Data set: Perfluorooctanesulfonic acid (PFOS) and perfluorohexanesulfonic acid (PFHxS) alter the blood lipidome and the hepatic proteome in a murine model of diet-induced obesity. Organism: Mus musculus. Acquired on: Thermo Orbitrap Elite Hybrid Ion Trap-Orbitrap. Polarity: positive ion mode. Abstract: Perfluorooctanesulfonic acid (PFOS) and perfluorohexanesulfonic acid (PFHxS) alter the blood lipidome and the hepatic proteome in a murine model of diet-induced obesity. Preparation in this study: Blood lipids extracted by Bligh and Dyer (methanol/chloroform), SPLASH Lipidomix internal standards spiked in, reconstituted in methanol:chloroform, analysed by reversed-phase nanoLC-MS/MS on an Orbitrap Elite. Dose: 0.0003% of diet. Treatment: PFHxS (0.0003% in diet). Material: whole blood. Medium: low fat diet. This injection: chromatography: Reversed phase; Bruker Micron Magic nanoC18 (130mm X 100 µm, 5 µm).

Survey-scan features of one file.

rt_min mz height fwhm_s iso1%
0.21 353.070 4.4e5 16 -
0.34 536.165 2.5e7 26 46
0.34 541.120 1.3e7 23 47
0.34 415.037 9.4e6 44 25
0.34 540.158 4.5e5 26 -
0.34 523.132 1.9e5 19 -
0.40 503.108 3.3e7 40 46
0.40 376.259 2.7e7 22 22
0.40 398.241 1.9e7 22 21
0.40 855.205 1.3e7 34 81
0.40 519.139 1.1e7 30 38
0.40 413.073 2.1e6 30 18
0.40 489.071 7.9e5 26 30
0.40 507.100 6.0e5 40 -
0.46 545.114 3.8e5 40 -
0.46 543.301 2.5e5 32 -
0.52 429.089 3.5e7 40 28
0.52 355.070 3.3e7 40 20
0.52 351.091 1.2e7 14 3
0.52 352.090 1.6e6 18 -
0.52 616.176 1.6e6 42 37
0.52 427.089 1.1e6 25 19
0.52 477.231 9.5e5 32 20
0.52 481.262 8.2e5 39 -
0.52 525.288 7.7e5 36 22
0.52 393.286 7.5e5 36 -
0.52 437.236 7.1e5 40 -
0.52 358.066 7.0e5 22 -
0.52 569.314 6.8e5 42 -
0.52 393.210 6.5e5 40 -
0.52 806.569 5.3e5 58 -
0.52 531.118 5.0e5 32 -
0.52 566.286 4.2e5 42 -
0.52 869.221 4.0e5 39 80
0.52 639.088 3.8e5 36 -
0.52 547.095 3.6e5 32 -
0.52 695.132 2.8e5 28 -
0.52 401.984 2.7e5 61 -
0.52 657.366 2.6e5 39 -
0.52 477.000 2.4e5 32 -
0.52 802.227 2.4e5 26 -
0.52 469.138 2.2e5 14 -
0.52 589.312 1.9e5 32 -
0.52 471.097 1.8e5 25 -
0.58 758.222 3.5e7 38 70
0.58 839.174 1.9e7 32 75
0.58 763.176 1.2e7 36 63
0.58 1227.298 2.7e6 98 -
0.58 609.309 1.3e6 114 30
0.58 563.089 1.2e6 26 37
0.58 691.137 1.2e6 36 62
0.58 906.258 9.1e5 42 84
0.58 1299.318 4.3e5 101 -
0.58 988.210 4.2e5 28 75
0.58 987.210 3.9e5 28 -
0.58 691.174 3.7e5 42 -
0.58 455.120 3.6e5 28 -
0.58 473.076 3.5e5 18 -
0.58 732.554 3.4e5 114 -
0.58 433.204 3.3e5 32 -
0.58 577.106 3.2e5 28 -
0.58 567.298 2.8e5 32 -
0.58 543.100 2.8e5 25 -
0.58 1135.247 2.7e5 63 -
0.58 804.551 2.4e5 61 -
0.58 506.086 2.4e5 32 -
0.58 721.594 2.4e5 52 -
0.58 469.081 2.4e5 18 -
0.58 681.135 2.3e5 36 -
0.58 698.365 2.2e5 61 -
0.58 864.265 2.2e5 36 -
0.58 611.325 2.1e5 28 -
0.64 834.219 9.8e6 105 71
0.64 487.092 6.2e6 21 21
0.64 1151.280 4.3e6 88 109
0.64 783.166 3.7e6 25 68
0.64 409.175 2.1e6 12 -
0.64 387.193 1.3e6 18 -
0.64 752.607 7.0e5 94 -
0.64 911.215 5.9e5 34 89
0.64 686.182 4.6e5 36 -
0.64 1136.248 3.6e5 88 78
0.64 603.157 2.4e5 22 -
0.64 860.182 2.3e5 34 -
0.64 587.327 2.3e5 39 -
0.64 621.113 1.7e5 25 -
0.70 559.131 3.1e7 32 44
0.70 741.195 9.7e6 46 61
0.70 725.164 2.4e6 48 61
0.70 931.203 1.3e6 25 79
0.70 779.208 1.1e6 67 71
0.70 758.569 1.0e6 88 51
0.70 653.335 9.9e5 114 31
0.70 788.617 9.3e5 98 53
0.70 1062.229 9.0e5 81 79
0.70 1061.227 7.1e5 94 -
0.70 915.172 6.8e5 46 90
0.70 617.118 4.7e5 42 49
0.70 713.107 3.7e5 25 -
0.70 807.572 2.8e5 46 -
0.70 537.535 2.7e5 32 -
0.70 797.182 2.6e5 28 -
0.70 785.413 2.5e5 63 -
0.70 875.180 2.2e5 34 -
0.77 411.094 9.7e7 28 35
0.77 760.585 2.2e7 114 42
0.77 445.120 1.4e7 36 -
0.77 753.613 1.3e7 88 39
0.77 1003.243 8.8e6 94 88
0.77 963.251 6.6e6 80 84
0.77 786.600 4.7e6 108 44
0.77 1111.287 4.6e6 76 101
0.77 1082.258 3.8e6 72 41
0.77 1225.299 2.6e6 94 110
0.77 447.117 2.5e6 36 -
0.77 373.098 2.4e6 36 -
0.77 744.193 1.9e6 48 39
0.77 1228.298 1.8e6 98 63
0.77 746.569 1.5e6 108 -
0.77 784.586 1.4e6 91 47
0.77 565.283 1.4e6 42 -
0.77 734.569 1.4e6 108 50
0.77 521.257 1.3e6 39 23
0.77 389.112 1.3e6 14 -
0.77 447.099 1.2e6 34 25
0.77 746.606 1.1e6 101 55
0.77 415.087 9.2e5 14 -
0.77 718.574 8.7e5 98 38
0.77 857.185 8.6e5 43 -
0.77 637.108 7.9e5 31 41
0.77 697.361 7.1e5 52 -
0.77 810.601 5.3e5 101 -
0.77 720.590 5.3e5 105 -
0.77 1300.318 5.1e5 91 124
0.77 613.340 5.0e5 38 -
0.77 605.137 3.5e5 34 -
0.77 801.227 2.9e5 42 -
0.77 773.588 2.9e5 76 -
0.77 787.125 2.8e5 46 -
0.77 755.154 2.5e5 43 -
0.77 730.574 2.3e5 67 -
0.77 910.217 2.3e5 41 -
0.77 853.190 2.2e5 38 -
0.77 990.191 2.1e5 24 -
0.77 780.552 1.9e5 46 -
0.81 425.109 8.9e6 32 17
0.81 890.233 3.4e6 78 74
0.81 1185.306 3.3e6 81 105
0.81 947.218 5.2e5 75 80
0.81 744.590 5.2e5 105 -
0.81 711.127 4.4e5 56 64
0.88 1077.261 3.0e7 75 102
0.88 561.111 5.8e6 16 37
0.88 1261.324 6.9e5 82 83
0.88 800.182 6.8e5 88 65
0.88 874.201 3.9e5 79 79
0.88 1157.280 3.4e5 66 -
1.03 1037.270 2.7e7 65 103
1.03 889.232 4.1e6 84 -
1.03 1021.238 1.3e6 62 97
1.03 894.227 3.3e5 70 -
1.03 949.218 3.3e5 72 -
1.03 713.124 1.9e5 20 -
1.10 1191.302 3.2e5 76 -
1.14 652.145 5.5e5 104 -
1.14 873.200 4.8e5 85 -
1.20 485.113 1.6e8 15 44
1.20 421.233 6.3e6 12 15
1.20 399.251 4.5e6 9 -
1.20 489.106 2.1e6 15 -
1.20 579.122 9.0e5 101 -
1.20 1260.326 7.3e5 85 -
1.20 480.157 6.0e5 15 -
1.25 463.131 3.7e6 15 30
1.25 501.108 1.5e6 76 26
1.25 455.120 2.7e5 41 -
1.25 711.111 1.9e5 31 -
1.30 635.129 7.2e6 15 41
1.30 708.169 4.0e6 87 61
1.30 595.137 9.5e5 82 51
1.30 893.228 7.3e5 87 -
1.30 653.141 4.3e5 65 -
1.30 615.139 3.4e5 24 -
1.30 669.173 3.3e5 107 -
1.30 1085.255 2.1e5 43 -
1.35 1072.306 3.2e7 89 100
1.35 1006.219 1.1e6 22 85
1.35 1005.221 9.6e5 35 -
1.35 774.253 7.9e5 69 70
1.35 1093.275 6.9e5 77 -
1.35 968.246 6.2e5 91 -
1.35 1002.264 4.0e5 28 -
1.35 785.146 3.9e5 44 -
1.35 1001.266 3.8e5 25 -
1.35 1000.267 3.7e5 15 -
1.40 610.184 2.4e6 34 43
1.40 651.144 1.2e6 107 -
1.40 1259.325 6.4e5 85 -
1.40 832.240 3.4e5 76 -
1.45 799.182 9.5e5 85 -
